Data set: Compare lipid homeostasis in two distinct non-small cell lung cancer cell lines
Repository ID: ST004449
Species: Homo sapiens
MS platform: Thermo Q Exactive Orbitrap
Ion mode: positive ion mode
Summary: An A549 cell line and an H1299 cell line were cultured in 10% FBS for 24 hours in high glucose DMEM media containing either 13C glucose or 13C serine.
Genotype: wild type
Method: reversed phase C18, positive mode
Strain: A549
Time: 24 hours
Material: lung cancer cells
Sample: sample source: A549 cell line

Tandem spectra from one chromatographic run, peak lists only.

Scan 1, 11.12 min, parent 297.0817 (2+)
strong (>30%): 299.061
medium (5-30%): 283.030 281.050
weak (<5%): 266.998 225.042 91.057 73.047

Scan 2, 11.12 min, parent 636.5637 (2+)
strong (>30%): 636.566 350.334 184.073 133.101 119.086 105.070 95.085 93.070 91.054 81.070 79.054 73.092 67.054 59.077 58.073
medium (5-30%): 107.085 99.099 69.070

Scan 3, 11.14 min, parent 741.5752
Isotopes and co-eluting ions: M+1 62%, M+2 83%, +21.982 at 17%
strong (>30%): 184.073
medium (5-30%): 86.096
weak (<5%): 185.077 146.981 124.999

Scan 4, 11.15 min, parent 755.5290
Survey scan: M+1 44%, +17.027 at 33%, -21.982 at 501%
strong (>30%): 184.073 146.982
medium (5-30%): 696.454 572.463 550.480 185.077 86.096
weak (<5%): 755.520 572.381 135.117 125.000 95.085 83.085 81.070 60.081

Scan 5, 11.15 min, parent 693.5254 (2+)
strong (>30%): 271.312 184.073
medium (5-30%): 289.322 259.312 185.077
weak (<5%): 513.538 495.522 270.306 242.246 86.096

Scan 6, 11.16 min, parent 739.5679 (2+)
strong (>30%): 184.073
medium (5-30%): 86.096
weak (<5%): 185.077 146.981 125.000

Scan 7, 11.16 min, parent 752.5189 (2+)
strong (>30%): 569.452 184.073 146.981 86.096
medium (5-30%): 693.444 547.475 439.223 185.076 121.101 95.085 91.997 83.085 81.070 69.070 60.056
weak (<5%): 237.220 109.101 97.101

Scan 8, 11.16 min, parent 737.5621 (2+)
strong (>30%): 184.073
medium (5-30%): 86.096
weak (<5%): 554.477 185.077 146.982 124.999

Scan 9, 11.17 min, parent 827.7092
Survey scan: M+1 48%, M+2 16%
strong (>30%): 827.709 95.085
medium (5-30%): 696.879 580.768 420.810 346.020 207.997 202.238 196.952 123.117 121.100 109.101 100.078 86.096 83.085 71.085 69.070

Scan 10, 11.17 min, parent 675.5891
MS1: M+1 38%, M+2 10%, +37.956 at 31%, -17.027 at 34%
strong (>30%): 271.312
medium (5-30%): 289.322 259.312
weak (<5%): 497.540 184.073

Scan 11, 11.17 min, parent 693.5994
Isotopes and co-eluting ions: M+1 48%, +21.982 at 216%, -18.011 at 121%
strong (>30%): 271.312 184.073
medium (5-30%): 289.322 259.312 185.077
weak (<5%): 513.535 497.541 495.525 86.096

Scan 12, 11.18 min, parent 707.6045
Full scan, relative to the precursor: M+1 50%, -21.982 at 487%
strong (>30%): 707.604 184.073
medium (5-30%): 86.096
weak (<5%): 185.076

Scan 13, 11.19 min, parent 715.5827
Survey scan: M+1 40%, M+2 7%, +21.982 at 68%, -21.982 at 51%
strong (>30%): 715.580 184.073
medium (5-30%): 86.096
weak (<5%): 185.077 125.000

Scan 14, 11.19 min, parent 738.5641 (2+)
strong (>30%): 184.073
medium (5-30%): 86.096
weak (<5%): 185.076 125.000 74.096

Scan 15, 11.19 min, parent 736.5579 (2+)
strong (>30%): 184.073
medium (5-30%): 185.077 86.096
weak (<5%): 186.078 124.999

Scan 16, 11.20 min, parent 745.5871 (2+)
strong (>30%): 184.073 60.056
medium (5-30%): 86.096
weak (<5%): 185.077 125.000 59.060

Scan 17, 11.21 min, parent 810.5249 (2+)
strong (>30%): 207.998
medium (5-30%): 625.515 603.534 551.504 537.486 184.073 120.966 110.021 109.101 97.101 95.085 85.101 83.085 81.070 71.085 69.070 67.054 57.070

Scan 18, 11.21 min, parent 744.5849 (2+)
strong (>30%): 184.073 60.056
medium (5-30%): 185.077 59.060
weak (<5%): 125.000 86.096 60.081

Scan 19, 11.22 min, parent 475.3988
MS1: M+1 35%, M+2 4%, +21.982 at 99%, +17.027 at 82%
strong (>30%): 171.014
medium (5-30%): 468.816 391.306 239.113 223.117 220.041 155.019 153.003

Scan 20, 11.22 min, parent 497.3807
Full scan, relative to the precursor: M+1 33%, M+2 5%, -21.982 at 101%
strong (>30%): 497.380 91.997
medium (5-30%): 430.308 355.845 343.840 279.326 173.163 173.144 84.905

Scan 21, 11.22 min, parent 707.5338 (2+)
strong (>30%): 184.073
medium (5-30%): 86.096
weak (<5%): 528.887 420.479 399.977 229.120 153.398 124.999 121.294 103.237 101.493 86.620 70.597 65.089

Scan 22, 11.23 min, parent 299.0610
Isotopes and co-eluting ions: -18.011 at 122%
strong (>30%): 285.028 283.048
medium (5-30%): 299.061 284.029 268.996 227.041 132.177 91.057 89.015 73.047
weak (<5%): 216.748 62.031

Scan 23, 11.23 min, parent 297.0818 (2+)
strong (>30%): 299.061
medium (5-30%): 283.030 281.050
weak (<5%): 266.998 225.042 91.057 73.047

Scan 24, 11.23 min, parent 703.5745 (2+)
strong (>30%): 184.073
medium (5-30%): 86.096
weak (<5%): 125.000

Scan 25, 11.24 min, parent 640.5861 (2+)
strong (>30%): 640.585 354.348 169.034 121.101 107.085 105.069 98.095 95.085 93.070 91.054 81.070 79.054 74.095 73.092 67.054 59.077 58.073
medium (5-30%): 109.101

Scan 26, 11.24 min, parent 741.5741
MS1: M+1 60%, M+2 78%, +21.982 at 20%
strong (>30%): 184.073
medium (5-30%): 86.096
weak (<5%): 185.076 146.981 125.000

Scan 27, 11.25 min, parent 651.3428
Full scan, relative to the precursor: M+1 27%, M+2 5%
strong (>30%): 424.054 322.014 264.268 252.203 109.102 97.101 95.085 85.101 81.070 66.100 57.070

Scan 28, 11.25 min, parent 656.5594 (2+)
strong (>30%): 656.561 131.085 119.085 109.101 107.085 105.069 95.085 93.070 91.054 85.101 83.085 81.070 79.054 71.086 69.070 67.054 57.070
medium (5-30%): 133.101

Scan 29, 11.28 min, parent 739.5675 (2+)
strong (>30%): 184.073
medium (5-30%): 86.096
weak (<5%): 185.076 125.000 60.081

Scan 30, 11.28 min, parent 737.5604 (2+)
strong (>30%): 184.073
medium (5-30%): 185.077 86.096
weak (<5%): 554.484 146.981 125.000

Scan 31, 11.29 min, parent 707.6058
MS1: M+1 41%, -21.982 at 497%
strong (>30%): 707.604 184.073
weak (<5%): 662.850 185.077 125.000 86.096

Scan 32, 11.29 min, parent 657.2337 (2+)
strong (>30%): 358.309 274.091 204.087 186.076 167.034 138.055 105.070 95.085 71.086
medium (5-30%): 197.044 144.065 126.055 121.028 93.070 91.054 81.070 67.054 57.070

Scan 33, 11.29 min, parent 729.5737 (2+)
strong (>30%): 184.073
medium (5-30%): 86.096
weak (<5%): 546.503 185.076 146.982 125.000

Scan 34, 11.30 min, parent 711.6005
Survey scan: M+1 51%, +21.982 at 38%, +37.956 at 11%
strong (>30%): 184.073
medium (5-30%): 86.096
weak (<5%): 185.076 125.000

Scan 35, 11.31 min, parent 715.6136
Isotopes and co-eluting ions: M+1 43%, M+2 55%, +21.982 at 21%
strong (>30%): 184.073
medium (5-30%): 86.096
weak (<5%): 185.077 125.000

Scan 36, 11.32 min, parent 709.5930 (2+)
strong (>30%): 184.073
medium (5-30%): 86.096
weak (<5%): 125.000

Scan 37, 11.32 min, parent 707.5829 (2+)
strong (>30%): 184.073
medium (5-30%): 86.096
weak (<5%): 185.076 125.000

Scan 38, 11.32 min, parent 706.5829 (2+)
strong (>30%): 184.073
medium (5-30%): 186.078 185.077 86.096
weak (<5%): 125.000 60.081

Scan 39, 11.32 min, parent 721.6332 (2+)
strong (>30%): 184.073
medium (5-30%): 86.096
weak (<5%): 185.077 125.000

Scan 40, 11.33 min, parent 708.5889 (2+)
strong (>30%): 184.073
medium (5-30%): 185.077 86.096
weak (<5%): 124.999

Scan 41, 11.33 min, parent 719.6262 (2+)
strong (>30%): 184.073
medium (5-30%): 185.077 86.096
weak (<5%): 124.999

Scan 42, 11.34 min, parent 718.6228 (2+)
strong (>30%): 184.073
medium (5-30%): 185.077 86.096
weak (<5%): 125.000

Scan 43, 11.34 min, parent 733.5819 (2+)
strong (>30%): 550.516 184.073
medium (5-30%): 674.508 146.982 86.096
weak (<5%): 125.000

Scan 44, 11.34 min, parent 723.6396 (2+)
strong (>30%): 184.073
medium (5-30%): 86.096
weak (<5%): 185.077 125.000

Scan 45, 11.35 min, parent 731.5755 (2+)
strong (>30%): 184.073
medium (5-30%): 672.502 548.510 185.076 146.981 86.096
weak (<5%): 124.999

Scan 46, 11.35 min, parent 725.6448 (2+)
strong (>30%): 666.481 542.490 184.073 146.982 86.096
weak (<5%): 520.507 502.496 280.263 71.073

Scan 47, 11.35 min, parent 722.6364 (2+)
strong (>30%): 184.073
medium (5-30%): 185.077 86.096
weak (<5%): 125.000 60.081

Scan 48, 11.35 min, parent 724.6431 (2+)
strong (>30%): 184.073
medium (5-30%): 185.077 86.096
weak (<5%): 125.000

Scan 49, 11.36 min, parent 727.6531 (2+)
strong (>30%): 544.496 184.073
medium (5-30%): 668.488 543.493 146.981 86.096
weak (<5%): 542.488 185.076 125.000

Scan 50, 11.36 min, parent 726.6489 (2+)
strong (>30%): 667.484 543.493 184.073 146.981 86.096
medium (5-30%): 542.489 503.497 185.077
weak (<5%): 666.481 521.511 281.267 124.999 87.100 71.073

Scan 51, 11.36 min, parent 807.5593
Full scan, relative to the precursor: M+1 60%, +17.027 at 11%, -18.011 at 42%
strong (>30%): 666.482 542.490 184.073 146.981 86.096
medium (5-30%): 725.557 125.000
weak (<5%): 723.079 684.142 636.272 502.497 306.058 280.263 106.868 91.983 89.005 81.070

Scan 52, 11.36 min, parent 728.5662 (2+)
strong (>30%): 184.073
medium (5-30%): 669.488 545.500 185.077 146.982 86.096
weak (<5%): 728.569 544.494 543.493 125.000

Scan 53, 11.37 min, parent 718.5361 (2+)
strong (>30%): 184.073
medium (5-30%): 185.077 86.096
weak (<5%): 125.000

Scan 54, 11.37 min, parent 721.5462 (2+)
strong (>30%): 184.073
medium (5-30%): 86.096
weak (<5%): 185.076 125.000

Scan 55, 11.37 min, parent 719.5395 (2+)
strong (>30%): 184.073
medium (5-30%): 185.077 86.096
weak (<5%): 125.000

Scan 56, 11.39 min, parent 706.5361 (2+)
strong (>30%): 184.073
medium (5-30%): 186.077 185.077 86.096
weak (<5%): 264.268 125.000

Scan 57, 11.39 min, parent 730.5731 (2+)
strong (>30%): 184.073
medium (5-30%): 86.096
weak (<5%): 547.510 185.076 146.982 125.000 60.081

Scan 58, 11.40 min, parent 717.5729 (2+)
strong (>30%): 184.073
medium (5-30%): 86.096
weak (<5%): 185.077 125.000 60.081

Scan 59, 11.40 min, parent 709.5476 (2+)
strong (>30%): 184.073
medium (5-30%): 86.096
weak (<5%): 125.000

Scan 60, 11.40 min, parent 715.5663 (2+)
strong (>30%): 184.073
medium (5-30%): 86.096
weak (<5%): 185.076 125.000

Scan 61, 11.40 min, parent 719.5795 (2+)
strong (>30%): 184.073
medium (5-30%): 86.096
weak (<5%): 185.077 125.000

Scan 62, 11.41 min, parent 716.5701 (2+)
strong (>30%): 184.073
medium (5-30%): 185.076 86.096
weak (<5%): 125.000

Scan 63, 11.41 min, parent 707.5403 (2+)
strong (>30%): 184.073
medium (5-30%): 185.077 86.096
weak (<5%): 125.000 60.081

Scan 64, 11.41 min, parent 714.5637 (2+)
strong (>30%): 184.073
medium (5-30%): 185.077 86.096
weak (<5%): 124.999

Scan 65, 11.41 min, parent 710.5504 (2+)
strong (>30%): 184.073
medium (5-30%): 185.077 86.096
weak (<5%): 125.000

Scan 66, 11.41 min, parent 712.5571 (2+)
strong (>30%): 184.073
medium (5-30%): 185.076 86.096
weak (<5%): 125.000

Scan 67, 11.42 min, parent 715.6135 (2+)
strong (>30%): 184.073
medium (5-30%): 86.096
weak (<5%): 185.076 125.000

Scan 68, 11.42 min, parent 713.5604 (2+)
strong (>30%): 184.073
medium (5-30%): 86.096
weak (<5%): 185.077 124.999

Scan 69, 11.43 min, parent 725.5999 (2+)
strong (>30%): 184.073
medium (5-30%): 666.482 542.490 146.982 86.096
weak (<5%): 185.077 124.999 60.081

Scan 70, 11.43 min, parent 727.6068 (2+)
strong (>30%): 184.073
medium (5-30%): 86.096
weak (<5%): 544.492 185.076 125.000

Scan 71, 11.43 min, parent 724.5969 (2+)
strong (>30%): 184.073
medium (5-30%): 185.077 86.096
weak (<5%): 125.000

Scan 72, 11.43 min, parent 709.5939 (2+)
strong (>30%): 184.073
medium (5-30%): 86.096
weak (<5%): 125.000

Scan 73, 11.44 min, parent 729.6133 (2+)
strong (>30%): 184.073
medium (5-30%): 146.982 86.096
weak (<5%): 546.446 185.077 124.999

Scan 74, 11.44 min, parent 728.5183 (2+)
strong (>30%): 184.073 146.982
medium (5-30%): 545.451 523.471 185.077 86.096
weak (<5%): 669.445 125.000 95.085 71.085 57.070
